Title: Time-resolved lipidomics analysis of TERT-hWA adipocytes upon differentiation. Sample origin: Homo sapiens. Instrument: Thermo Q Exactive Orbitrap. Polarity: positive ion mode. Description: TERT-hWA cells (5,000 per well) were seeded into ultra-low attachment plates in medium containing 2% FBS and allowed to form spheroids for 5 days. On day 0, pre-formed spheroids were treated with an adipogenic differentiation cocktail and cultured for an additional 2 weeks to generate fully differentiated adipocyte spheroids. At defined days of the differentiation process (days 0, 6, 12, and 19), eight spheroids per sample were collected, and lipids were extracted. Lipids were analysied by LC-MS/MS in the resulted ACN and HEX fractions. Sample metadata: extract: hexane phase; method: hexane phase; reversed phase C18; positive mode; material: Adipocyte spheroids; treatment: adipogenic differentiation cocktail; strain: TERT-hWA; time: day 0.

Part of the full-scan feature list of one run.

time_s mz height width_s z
1090 272.2589 4.8e4 59 -
1090 274.1887 3.9e4 32 -
1093 278.1317 5.4e4 147 -
1096 571.4369 6.2e4 178 -
1096 352.2337 4.7e4 126 -
1096 538.1460 4.5e4 35 -
1096 375.2145 4.5e4 30 -
1096 399.2004 4.4e4 86 -
1096 304.2124 4.3e4 27 -
1098 582.8632 4.1e4 43 -
1101 427.2462 5.1e4 313 -
1104 1010.7612 8.0e4 19 -
1104 316.2123 5.2e4 131 -
1104 350.2178 5.0e4 51 -
1104 429.3196 4.8e4 123 -
1104 315.1500 4.7e4 56 -
1104 555.1776 4.0e4 16 -
1104 407.2800 3.8e4 27 -
1104 368.2926 3.8e4 56 -
1106 317.1361 7.0e4 203 -
1106 888.7668 5.0e4 75 -
1106 338.2321 4.8e4 64 -
1106 279.1803 4.4e4 75 -
1106 353.1940 3.7e4 22 -
1109 268.1546 5.3e4 117 -
1109 420.2602 5.1e4 152 -
1109 277.1781 5.0e4 72 -
1109 374.3270 3.7e4 35 -
1112 283.1156 7.1e4 197 -
1112 299.2585 4.9e4 286 -
1112 384.3474 3.9e4 21 -
1117 400.9034 5.6e4 629 -
1117 536.8789 4.9e4 91 -
1117 358.8542 4.6e4 21 -
1117 563.8226 3.9e4 40 -
1120 855.8298 4.3e4 32 -
1120 672.5269 4.3e4 24 -
1120 344.0349 3.8e4 19 -
1120 392.2288 3.8e4 11 -
1120 703.8681 3.8e4 21 -
1123 740.6776 6.0e4 11 -
1123 803.5445 4.8e4 109 -
1123 334.2228 4.7e4 102 -
1123 321.2058 4.0e4 48 -
1123 585.4777 3.8e4 27 -
1125 279.1210 4.3e4 61 -
1128 385.2355 7.7e4 510 -
1128 590.3981 4.1e4 16 -
1131 394.3017 8.3e4 435 -
1131 326.2543 4.7e4 40 -
1131 274.1887 4.6e4 16 -
1131 761.8240 4.6e4 37 -
1133 320.2436 4.6e4 118 -
1133 556.9447 4.6e4 21 -
1133 432.9191 4.3e4 43 -
1136 1003.6597 1.8e5 13 1
1136 845.8009 5.3e4 56 -
1136 289.1415 5.2e4 115 -
1136 702.5375 5.0e4 125 -
1136 538.1647 4.4e4 37 -
1136 925.7283 4.4e4 19 -
1136 339.1784 4.1e4 27 -
1136 557.8644 3.6e4 21 -
1138 1010.7617 9.0e4 13 1
1138 341.1946 5.0e4 120 -
1138 350.2180 4.6e4 13 -
1141 384.3476 4.9e4 16 -
1141 348.2023 4.3e4 29 -
1141 315.1501 4.3e4 29 -
1141 353.1940 4.0e4 42 -
1144 990.7556 7.2e4 11 -
1144 305.2523 6.1e4 102 -
1144 309.2838 6.1e4 146 -
1144 462.1473 5.9e4 157 -
1144 536.8035 5.5e4 203 -
1144 400.9034 4.8e4 16 -
1144 338.2323 4.4e4 21 -
1144 256.1548 3.6e4 21 -
1146 464.2937 4.4e4 16 -
1146 337.1624 3.8e4 11 -
1149 959.7470 2.0e5 11 1
1149 828.8107 1.5e5 706 -
1149 330.1703 6.1e4 264 -
1149 322.2228 4.8e4 58 -
1149 298.2459 4.2e4 37 -
1149 265.1051 4.0e4 27 -
1152 975.7212 1.7e5 16 1
1152 1156.8347 6.4e4 11 -
1152 319.2846 4.8e4 117 -
1157 1133.7592 2.0e5 13 1
1157 375.2143 4.5e4 45 -
1160 310.9133 6.0e4 675 -
1160 606.7880 5.6e4 190 -
1160 293.2099 5.1e4 115 -
1160 334.2953 4.5e4 29 -
1162 469.3298 9.4e4 580 -
1162 316.1755 4.9e4 144 -
1162 427.8472 4.6e4 27 -
1162 358.8543 4.1e4 27 -
1165 301.1630 5.4e4 27 -
